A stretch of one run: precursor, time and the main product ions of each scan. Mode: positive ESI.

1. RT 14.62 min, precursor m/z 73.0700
Major (40-100%) at m/z 52.371,52.891,56.050,57.034.

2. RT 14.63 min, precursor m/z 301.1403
Minor (0-10%) at m/z 229.059,245.077,255.919.
Moderate (10-40%) at m/z 84.960,206.888,208.883,218.868,226.894,237.884.
Major (40-100%) at m/z 219.897,236.878,237.907,254.888,301.140.

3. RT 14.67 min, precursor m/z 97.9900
Minor (0-10%) at m/z 96.010.
Moderate (10-40%) at m/z 90.948.
Major (40-100%) at m/z 56.965,72.938,87.004.

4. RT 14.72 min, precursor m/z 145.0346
Minor (0-10%) at m/z 78.997,84.960,85.946,97.008,121.966.
Moderate (10-40%) at m/z 100.112,103.956,104.009,126.972.
Major (40-100%) at m/z 122.019.

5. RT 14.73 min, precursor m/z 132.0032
Minor (0-10%) at m/z 60.045,73.065,98.007.
Moderate (10-40%) at m/z 88.005,89.002,90.948,97.010,115.964,117.959.
Major (40-100%) at m/z 72.938,113.964.

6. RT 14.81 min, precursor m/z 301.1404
Minor (0-10%) at m/z 226.894,236.922,236.949.
Moderate (10-40%) at m/z 206.888,208.883,218.866,224.897,245.078,254.888,255.917.
Major (40-100%) at m/z 219.897,236.878,237.908,301.140.

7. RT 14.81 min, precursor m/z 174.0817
Minor (0-10%) at m/z 94.966,112.976,113.964,126.955,130.009,133.927,133.950,134.961,149.023.
Moderate (10-40%) at m/z 78.997,97.008,125.002.
Major (40-100%) at m/z 106.992,158.002.

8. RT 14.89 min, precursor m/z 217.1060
Minor (0-10%) at m/z 128.950,130.979,149.011,158.973.
Moderate (10-40%) at m/z 83.049,89.060,111.044,111.117,131.001,176.984.
Major (40-100%) at m/z 69.070,155.070,173.080,217.105.

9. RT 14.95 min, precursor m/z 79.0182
Minor (0-10%) at m/z 51.190,51.828,67.050,70.172,71.193.
Moderate (10-40%) at m/z 61.011.
Major (40-100%) at m/z 56.966,63.998,79.022.

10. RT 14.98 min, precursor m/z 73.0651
Minor (0-10%) at m/z 55.055,63.979,66.279.
Moderate (10-40%) at m/z 56.050.
Major (40-100%) at m/z 73.065.

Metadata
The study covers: Bacteria, Fungi
Mass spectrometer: Q Exactive Plus
Material: building material coupon swab
Setting: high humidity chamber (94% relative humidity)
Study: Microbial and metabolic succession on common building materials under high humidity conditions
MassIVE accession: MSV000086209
